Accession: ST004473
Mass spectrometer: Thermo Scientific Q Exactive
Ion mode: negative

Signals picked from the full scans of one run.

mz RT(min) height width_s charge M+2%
212.068 11.89 5.0e4 34 - -
283.998 11.89 4.1e4 13 - -
130.135 11.91 1.5e5 9 - -
116.112 11.91 1.3e5 9 - -
183.061 11.91 9.1e4 37 - -
141.070 11.91 9.0e4 9 - -
367.028 11.91 5.3e4 14 - -
95.010 11.91 5.1e4 10 - -
377.131 11.91 4.3e4 16 - -
135.971 11.96 8.1e4 81 - -
185.157 11.99 8.7e4 9 - -
74.016 11.99 5.3e4 45 - -
130.040 12.01 1.2e5 19 - -
140.964 12.01 8.9e4 22 - -
135.895 12.06 3.9e5 6 - -
96.970 12.06 2.8e5 6 - -
116.973 12.06 1.8e5 6 - -
132.900 12.06 1.6e5 6 - -
103.040 12.06 1.4e5 6 - -
137.892 12.06 1.2e5 6 - -
130.135 12.06 1.2e5 9 - -
208.935 12.06 9.9e4 6 - -
98.967 12.06 9.7e4 6 - -
116.112 12.06 9.4e4 9 - -
119.947 12.06 8.5e4 6 - -
118.970 12.06 5.6e4 10 - -
381.107 12.06 4.1e4 16 - -
94.951 12.08 5.8e4 23 - -
160.025 12.13 4.7e4 16 - -
202.049 12.16 4.0e4 60 - -
158.127 12.18 5.1e4 92 - -
94.005 12.20 6.8e4 71 - -
123.989 12.20 6.1e4 61 - -
162.068 12.20 5.6e4 15 - -
285.121 12.20 4.7e4 13 - -
116.031 12.23 8.9e4 16 - -
96.977 12.30 1.4e5 78 - -
95.010 12.30 6.1e4 50 - -
130.135 12.38 1.1e5 4 - -
115.051 12.42 1.3e5 12 - -
106.041 12.45 1.8e5 41 - -
95.010 12.55 5.5e4 16 - -
182.989 12.55 3.8e4 51 - -
310.935 12.57 3.7e4 41 - -
143.991 12.60 8.2e4 44 - -
144.975 12.60 6.3e4 44 - -
198.954 12.60 4.5e4 45 - -
204.913 12.60 4.4e4 41 - -
96.985 12.60 4.0e4 73 - -
181.010 12.62 3.3e5 50 - -
188.939 12.65 1.5e5 43 - -
162.960 12.67 2.5e5 44 - -
270.943 12.67 9.7e4 41 - -
328.985 12.67 3.9e4 56 - -
204.971 12.69 2.3e5 44 - -
246.981 12.69 1.2e5 56 - -
100.986 12.69 9.7e4 57 - -
286.974 12.69 6.2e4 43 - -
294.904 12.69 5.9e4 38 - -
173.957 12.69 4.9e4 67 - -
88.998 12.69 3.9e4 10 - -
228.932 12.72 1.7e5 38 - -
101.981 12.72 4.1e4 48 - -
334.897 12.72 3.7e4 34 - -
154.947 12.74 2.9e5 70 - -
223.020 12.74 1.0e5 77 - -
118.092 12.79 1.5e5 7 - -
245.997 12.82 1.1e5 19 - -
118.010 12.84 3.7e5 6 - -
130.040 12.84 1.1e5 66 - -
262.029 12.84 4.8e4 17 - -
327.061 12.86 4.1e4 16 - -
158.043 12.89 3.2e5 17 - -
222.036 12.89 2.2e5 19 - -
180.051 12.89 1.0e5 16 - -
246.042 12.89 7.5e4 16 - -
174.008 12.89 6.3e4 17 - -
118.091 12.91 3.6e5 7 - -
88.040 12.91 2.6e5 124 - -
125.900 12.91 1.6e5 40 - -
305.079 12.91 1.3e5 14 - -
176.010 12.91 6.4e4 16 - -
350.123 12.91 4.9e4 13 - -
235.987 12.91 3.7e4 16 - -
272.109 12.94 2.0e5 11 - -
294.013 12.94 1.2e5 17 - -
233.992 12.94 8.3e4 18 - -
422.114 12.94 6.8e4 14 - -
249.016 12.94 4.9e4 14 - -
89.926 12.94 4.4e4 18 - -
75.028 12.94 4.3e4 19 - -
189.077 12.94 4.0e4 21 - -
202.029 12.94 3.8e4 76 - -
102.056 12.96 2.7e5 11 - -
281.073 12.96 2.4e5 16 1 -
168.028 12.96 1.3e5 10 - -
303.055 12.96 1.0e5 16 - -
400.132 12.96 8.7e4 13 - -
293.029 12.96 8.5e4 13 - -
309.068 12.96 8.5e4 9 - -
287.086 12.96 7.9e4 9 - -
303.131 12.96 7.4e4 14 - -
341.095 12.96 7.1e4 14 - -
140.033 12.96 6.6e4 17 - -
353.050 12.96 5.6e4 13 - -
175.061 12.96 5.5e4 16 - -
276.040 12.96 4.1e4 16 - -
123.902 12.98 4.0e5 37 - -
292.017 12.98 3.5e5 16 - -
202.033 12.98 1.8e5 19 - -
125.899 12.98 1.2e5 24 - -
242.098 12.98 1.0e5 21 - -
334.064 12.98 6.7e4 14 - -
282.057 12.98 6.1e4 17 - -
305.138 12.98 4.5e4 16 - -
173.045 12.98 3.8e4 14 - -
195.051 12.98 3.7e4 16 - -
196.994 13.01 1.4e5 70 - -
278.001 13.01 8.5e4 17 - -
232.979 13.01 5.8e4 71 - -
300.002 13.01 5.4e4 13 - -
232.925 13.01 4.7e4 17 - -
118.009 13.03 3.3e5 10 1 -
462.115 13.03 2.1e5 6 - -
197.568 13.03 1.6e5 7 - -
220.061 13.03 5.4e4 6 - -
185.082 13.05 6.5e4 289 - -
216.019 13.05 5.7e4 23 - -
135.030 13.05 5.1e4 18 - -
99.009 13.05 4.9e4 39 - -
192.911 13.08 4.2e5 7 - -
196.903 13.08 1.6e5 4 - -
147.030 13.08 1.4e5 13 - -
138.971 13.08 1.1e5 4 - -
203.056 13.08 8.0e4 4 - -
88.998 13.08 5.2e4 27 - -
234.976 13.10 1.1e5 130 - -
130.135 13.10 1.0e5 28 - -
116.889 13.10 7.3e4 24 - -
129.039 13.10 6.4e4 88 - -
95.952 13.10 6.0e4 4 - -
409.001 13.10 5.7e4 8 - -
89.052 13.10 5.3e4 24 - -
185.118 13.10 5.1e4 214 - -
112.040 13.10 4.7e4 41 - -
243.110 13.10 3.9e4 138 - -
98.987 13.12 1.5e5 7 - -
98.924 13.12 1.2e5 8 - -
122.022 13.12 5.5e4 38 - -
81.953 13.12 5.0e4 6 - -
152.917 13.12 4.6e4 4 - -
590.847 13.12 4.3e4 6 - -
261.835 13.15 3.2e5 6 - -
97.964 13.15 2.7e5 8 - -
176.917 13.15 2.6e5 6 - -
314.877 13.15 2.5e5 8 - -
257.845 13.15 2.3e5 6 - -
254.894 13.15 1.5e5 6 - -
180.883 13.15 1.4e5 7 - -
236.884 13.15 1.3e5 6 - -
292.895 13.15 1.1e5 6 - -
143.916 13.15 1.0e5 14 - -
158.939 13.15 9.6e4 26 - -
177.888 13.15 9.0e4 6 - -
137.892 13.15 8.8e4 14 - -
276.842 13.15 8.6e4 6 - -
330.842 13.15 8.2e4 7 - -
202.026 13.15 8.1e4 70 - -
232.883 13.15 8.0e4 10 - -
470.897 13.15 6.7e4 6 - -
181.878 13.15 6.3e4 6 - -
412.844 13.15 5.9e4 6 - -
100.960 13.15 5.7e4 7 - -
198.919 13.15 5.6e4 6 - -
198.884 13.15 5.4e4 7 - -
120.938 13.15 5.3e4 11 - -
226.830 13.15 4.8e4 8 - -
159.103 13.15 4.8e4 78 - -
198.927 13.15 4.7e4 6 - -
128.018 13.15 4.5e4 85 - -
100.955 13.15 3.7e4 6 - -
135.895 13.17 2.5e5 17 - -
197.885 13.17 1.9e5 8 - -
218.905 13.17 1.6e5 10 - -
492.879 13.17 1.2e5 10 - -
254.949 13.17 8.7e4 8 - -
434.826 13.17 8.1e4 7 - -
648.900 13.17 5.4e4 7 - -
180.942 13.17 4.0e4 8 - -
456.808 13.19 1.7e5 10 - -
320.828 13.19 1.3e5 7 - -
294.831 13.19 1.2e5 7 - -
156.927 13.19 1.2e5 10 - -
175.937 13.19 1.0e5 8 - -
132.900 13.19 9.5e4 17 - -
318.827 13.19 9.4e4 6 - -
317.828 13.19 8.3e4 6 - -
314.829 13.19 7.6e4 7 - -
612.830 13.19 6.3e4 6 - -
478.790 13.19 6.1e4 11 - -
338.855 13.19 5.8e4 8 - -
121.031 13.19 5.5e4 13 - -
576.758 13.19 4.7e4 8 - -
92.975 13.19 4.1e4 59 - -
319.828 13.19 4.0e4 6 - -
270.926 13.22 3.8e5 6 - -
88.988 13.22 2.4e5 14 - -
238.892 13.22 1.9e5 10 - -
283.044 13.22 1.6e5 6 - -
260.874 13.22 1.6e5 9 - -
343.898 13.22 1.5e5 4 - -
253.914 13.22 1.5e5 4 - -
358.841 13.22 1.3e5 11 - -
218.942 13.22 1.1e5 9 - -
254.911 13.22 1.0e5 4 - -
141.071 13.22 1.0e5 20 - -
116.969 13.22 8.3e4 21 - -
89.051 13.22 6.4e4 73 - -
380.823 13.22 5.0e4 11 - -
196.903 13.24 3.0e5 10 - -
285.002 13.24 2.9e5 7 - -
217.976 13.24 2.8e5 6 - -
166.015 13.24 2.8e5 16 - -
273.883 13.24 2.3e5 9 - -
216.854 13.24 2.1e5 7 - -
200.945 13.24 2.1e5 13 - -
100.934 13.24 1.7e5 9 - -
161.914 13.24 1.7e5 7 - -
173.986 13.24 1.7e5 6 - -
165.019 13.24 1.5e5 62 - -
196.904 13.24 1.4e5 13 - -
155.976 13.24 1.2e5 6 - -
122.025 13.24 1.2e5 24 - -
237.953 13.24 1.0e5 14 - -
156.028 13.24 9.1e4 11 - -
176.895 13.24 9.0e4 9 - -
100.926 13.24 8.7e4 23 - -
259.982 13.24 8.6e4 9 - -
129.019 13.24 7.9e4 51 - -
173.009 13.24 7.6e4 13 - -
130.051 13.24 7.3e4 181 - -
177.903 13.24 6.9e4 11 - -
274.880 13.24 6.1e4 9 - -
95.976 13.24 6.1e4 6 - -
270.889 13.24 5.8e4 7 - -
189.041 13.24 5.8e4 7 - -
316.890 13.24 5.7e4 6 - -
265.011 13.24 5.5e4 9 - -
137.987 13.24 5.3e4 9 - -
214.039 13.24 5.1e4 9 - -
116.921 13.26 2.0e5 9 - -
132.923 13.26 1.3e5 11 - -
127.051 13.26 1.0e5 11 - -
259.091 13.26 1.0e5 9 - -
175.025 13.26 6.2e4 9 - -
113.926 13.26 5.7e4 11 - -
205.072 13.26 4.2e4 27 - -
167.044 13.26 3.8e4 9 - -
118.092 13.29 1.3e5 10 - -
304.135 13.29 1.3e5 14 - -
221.053 13.29 7.4e4 16 - -
130.034 13.29 7.1e4 155 - -
222.036 13.29 4.8e4 22 - -
195.089 13.29 4.4e4 7 - -
249.987 13.29 4.4e4 11 - -
195.051 13.29 3.9e4 39 - -
74.045 13.31 1.1e5 13 - -
292.017 13.31 1.1e5 19 - -
141.070 13.31 9.9e4 23 - -
203.029 13.31 7.8e4 20 - -
102.020 13.34 1.0e5 199 - -
245.967 13.34 7.7e4 14 - -
203.961 13.34 7.7e4 13 - -
236.971 13.34 5.2e4 73 - -
210.029 13.34 4.9e4 20 - -
200.023 13.34 4.4e4 19 - -
245.076 13.36 3.3e5 17 1 -
101.024 13.36 3.2e5 474 - -
103.040 13.36 2.3e5 300 - -
223.985 13.36 1.7e5 13 - -
159.971 13.36 9.2e4 10 - -
131.046 13.36 4.9e4 16 - -
351.010 13.36 4.9e4 10 - -
285.987 13.36 4.8e4 16 - -
114.020 13.36 4.4e4 226 - -
279.998 13.36 4.3e4 19 - -
267.058 13.36 4.2e4 14 - -
141.960 13.36 3.8e4 11 - -
253.042 13.38 8.1e4 13 - -
166.036 13.38 5.5e4 13 - -
372.991 13.38 4.5e4 10 - -
268.042 13.38 4.5e4 17 - -
186.038 13.41 3.9e5 20 1 -
278.001 13.41 3.7e5 17 - -
290.119 13.41 3.0e5 16 - -
144.028 13.41 1.7e5 19 - -
116.035 13.41 1.5e5 164 - -
208.020 13.41 1.5e5 20 - -
188.018 13.41 7.6e4 19 - -
130.061 13.41 7.0e4 62 - -
132.030 13.41 5.9e4 42 - -
191.069 13.41 3.9e4 7 - -
131.035 13.43 1.1e5 101 - -
140.963 13.43 9.9e4 47 - -
203.023 13.43 9.0e4 62 - -
116.032 13.43 7.7e4 37 - -
115.004 13.43 7.1e4 56 - -
88.998 13.43 6.7e4 53 - -
275.024 13.43 5.7e4 14 - -
105.032 13.43 5.4e4 16 - -
94.951 13.43 4.5e4 19 - -
191.056 13.43 4.0e4 76 - -
159.993 13.43 3.9e4 14 - -
202.004 13.43 3.8e4 16 - -
189.013 13.46 3.0e5 16 - -
104.001 13.46 1.7e5 14 - -
231.982 13.46 8.6e4 23 - -
320.048 13.46 5.4e4 17 - -
248.013 13.46 4.2e4 23 - -
214.049 13.48 2.6e5 7 - -
239.872 13.48 9.2e4 20 - -
300.193 13.48 8.8e4 17 - -
164.895 13.48 8.7e4 20 - -
129.050 13.48 6.6e4 181 - -
162.893 13.50 2.2e5 33 - -
132.982 13.50 2.0e5 100 - -
238.870 13.50 1.6e5 20 - -
160.893 13.50 1.5e5 20 - -
237.871 13.50 1.5e5 19 - -
156.895 13.50 1.3e5 34 - -
161.894 13.50 8.4e4 23 - -
158.893 13.50 7.8e4 24 - -
116.112 13.50 5.8e4 42 - -
123.989 13.50 3.7e4 33 - -
316.117 13.53 3.3e5 6 1 -
240.871 13.53 2.2e5 20 - -
242.080 13.53 1.5e5 7 - -
159.894 13.53 1.5e5 22 - -
346.056 13.53 1.5e5 14 - -
90.971 13.53 1.4e5 46 - -
234.872 13.53 1.4e5 19 - -
242.873 13.53 8.7e4 16 - -
236.871 13.53 7.5e4 22 - -
116.888 13.55 1.2e5 7 - -
171.006 13.55 1.0e5 13 - -
116.969 13.55 9.6e4 9 - -
114.934 13.58 4.0e5 19 - -
118.927 13.58 2.5e5 14 - -
314.931 13.58 9.9e4 32 - -
112.999 13.58 6.4e4 142 - -
407.090 13.60 8.7e4 12 - -
194.820 13.60 7.9e4 12 - -
347.040 13.60 5.6e4 14 - -
161.914 13.60 5.4e4 13 - -
359.125 13.60 5.3e4 25 - -
136.893 13.60 4.0e4 13 - -
290.894 13.60 3.6e4 22 - -
194.993 13.62 7.5e4 10 - -
89.052 13.62 5.6e4 12 - -
149.047 13.62 3.6e4 103 - -
662.103 13.67 3.7e4 17 - -
259.023 13.72 1.4e5 19 - -
130.040 13.74 8.3e4 23 - -
88.998 13.74 5.9e4 45 - -
116.032 13.74 5.4e4 45 - -
86.025 13.74 4.7e4 155 - -
120.012 13.77 9.5e4 25 - -
244.113 13.79 4.0e5 238 - -
354.958 13.79 7.4e4 16 - -
286.178 13.79 5.7e4 10 - -
366.963 13.79 5.1e4 19 - -
283.030 13.79 4.8e4 9 - -
97.029 13.79 4.7e4 20 - -
278.982 13.82 2.5e5 7 - -
284.099 13.82 1.7e5 9 - -
215.033 13.82 1.3e5 7 - -
261.059 13.82 1.0e5 9 - -
298.115 13.82 1.0e5 9 - -
125.024 13.82 8.9e4 10 - -
99.009 13.82 7.9e4 68 - -
300.991 13.82 7.9e4 19 - -
343.002 13.82 7.3e4 14 - -
201.038 13.82 6.1e4 10 - -
240.016 13.82 3.7e4 14 - -
237.953 13.84 3.7e4 17 - -
96.977 13.86 1.7e5 42 - -
229.094 13.91 3.5e5 10 - -
412.168 13.91 1.5e5 12 - -
615.156 13.91 4.4e4 12 - -
418.150 13.91 4.0e4 7 - -
593.174 13.91 3.8e4 13 - -
352.146 13.94 2.8e5 10 - -
415.142 13.94 2.2e5 10 - -
435.153 13.94 1.5e5 12 - -
389.126 13.94 1.5e5 10 - -
335.139 13.94 1.2e5 12 - -
458.192 13.94 1.1e5 10 - -
375.131 13.94 7.3e4 12 - -
471.085 13.94 6.0e4 9 - -
391.124 13.94 5.4e4 10 - -
